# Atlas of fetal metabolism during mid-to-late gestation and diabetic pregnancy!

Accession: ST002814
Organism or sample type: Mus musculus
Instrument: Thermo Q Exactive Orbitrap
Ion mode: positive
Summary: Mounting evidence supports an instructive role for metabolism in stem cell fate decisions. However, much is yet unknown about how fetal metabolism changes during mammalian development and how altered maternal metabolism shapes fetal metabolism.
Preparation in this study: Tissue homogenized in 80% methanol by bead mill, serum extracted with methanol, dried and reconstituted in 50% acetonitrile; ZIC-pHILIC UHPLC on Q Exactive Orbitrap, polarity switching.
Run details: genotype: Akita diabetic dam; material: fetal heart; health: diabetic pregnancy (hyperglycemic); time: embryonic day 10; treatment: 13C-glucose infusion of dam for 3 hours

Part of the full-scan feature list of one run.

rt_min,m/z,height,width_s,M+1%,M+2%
1.09,211.0671,3.7e3,34,-,-
1.15,262.1650,4.2e3,24,-,-
1.15,239.1285,4.1e3,24,-,-
1.20,104.0595,5.0e3,24,-,-
1.20,415.0313,4.3e3,44,-,-
2.06,377.3457,2.1e5,53,-,-
2.06,585.5330,1.8e5,24,-,-
2.06,425.1570,1.7e5,18,-,-
2.06,316.1755,1.4e5,53,-,-
2.11,175.0902,1.5e5,639,-,-
2.11,304.2116,1.0e5,53,-,-
2.11,343.3320,9.3e4,24,-,-
2.16,325.3213,2.0e5,39,-,-
2.16,460.2822,1.5e5,15,-,-
2.16,137.0809,1.3e5,24,-,-
2.16,229.1548,1.3e5,65,-,-
2.16,100.0762,1.2e5,31,-,-
2.16,197.0938,1.2e5,28,-,-
2.21,441.1520,1.9e5,30,-,-
2.21,172.1163,1.9e5,72,-,-
2.21,146.1176,1.5e5,31,-,-
2.21,223.1541,1.4e5,40,-,-
2.21,143.0816,1.3e5,31,-,-
2.21,423.1831,9.2e4,66,-,-
2.26,139.0754,9.6e4,28,-,-
2.30,173.1287,1.5e5,34,-,-
2.30,144.1020,1.4e5,46,-,-
2.30,174.0552,1.2e5,31,-,-
2.30,189.1124,6.6e4,22,-,-
2.30,272.2952,6.3e4,34,-,-
2.30,228.1232,6.1e4,159,-,-
2.36,296.0987,1.5e5,34,-,-
2.36,280.3134,1.4e5,25,-,-
2.36,210.1101,9.1e4,50,-,-
2.36,86.0607,6.5e4,63,-,-
2.36,260.1492,5.1e4,28,-,-
2.41,240.1440,1.4e5,50,-,-
2.41,283.3330,1.1e5,25,-,-
2.41,332.3313,8.9e4,34,-,-
2.41,214.2530,6.3e4,19,-,-
2.41,318.1538,4.6e4,76,-,-
2.46,223.1177,1.7e5,41,-,-
2.46,152.0707,7.6e4,47,-,-
2.52,244.2637,2.0e5,54,18,-
2.52,304.2999,1.5e5,38,-,-
2.52,132.1021,6.8e4,35,-,-
2.52,148.0428,5.6e4,41,-,-
2.57,159.1129,1.0e5,44,-,-
2.57,404.3272,7.4e4,22,-,-
2.57,161.0921,6.4e4,35,-,-
2.57,120.0659,5.5e4,57,-,-
2.57,246.1338,4.9e4,73,-,-
2.57,219.1745,4.7e4,165,-,-
2.57,124.0971,4.1e4,25,-,-
2.62,176.1283,2.1e5,38,-,-
2.62,192.0690,1.3e5,53,-,-
2.62,400.2442,1.1e5,306,-,-
2.62,170.0926,7.8e4,32,-,-
2.62,141.0771,6.4e4,19,-,-
2.62,112.0761,6.0e4,28,-,-
2.62,155.0816,4.0e4,35,-,-
2.62,167.0928,3.5e4,28,-,-
2.67,148.0969,1.0e5,35,-,-
2.67,262.0242,9.6e4,44,-,-
2.67,97.0402,6.8e4,19,-,-
2.67,166.1076,6.1e4,60,-,-
2.67,147.0765,5.3e4,35,-,-
2.67,259.1289,5.0e4,32,-,-
2.67,214.1073,4.3e4,57,-,-
2.67,212.0841,4.2e4,28,-,-
2.67,619.3365,4.0e4,22,-,-
2.67,197.0575,3.9e4,32,-,-
2.67,146.0723,3.6e4,134,-,-
2.67,155.0703,2.9e4,26,-,-
2.72,282.3136,8.1e4,16,-,-
2.72,237.1334,4.5e4,51,-,-
2.72,291.1917,3.8e4,26,-,-
2.72,304.1753,3.0e4,32,-,-
2.78,282.2219,1.3e5,10,-,-
2.78,188.0920,1.1e5,54,-,-
2.78,210.0797,1.0e5,44,-,-
2.78,250.0937,4.9e4,38,-,-
2.78,232.1180,3.1e4,66,-,-
2.83,233.1578,1.8e5,51,-,-
2.83,158.0813,1.4e5,63,-,-
2.83,282.2132,1.1e5,22,-,-
2.83,138.0551,1.1e5,54,-,-
2.83,252.1094,5.9e4,38,-,-
2.83,283.3361,5.2e4,22,-,-
2.83,233.1498,5.0e4,47,-,-
2.83,283.1545,4.7e4,32,-,-
2.83,212.1053,4.5e4,54,-,-
2.83,329.0051,2.7e4,269,-,-
2.83,739.6053,2.2e4,16,-,-
2.89,146.9804,1.4e5,197,-,-
2.89,234.1613,1.1e5,47,-,-
2.89,280.3182,5.6e4,22,-,-
2.89,504.4071,3.1e4,13,-,-
2.94,280.2145,6.7e4,22,-,-
2.94,380.0872,3.4e4,47,-,-
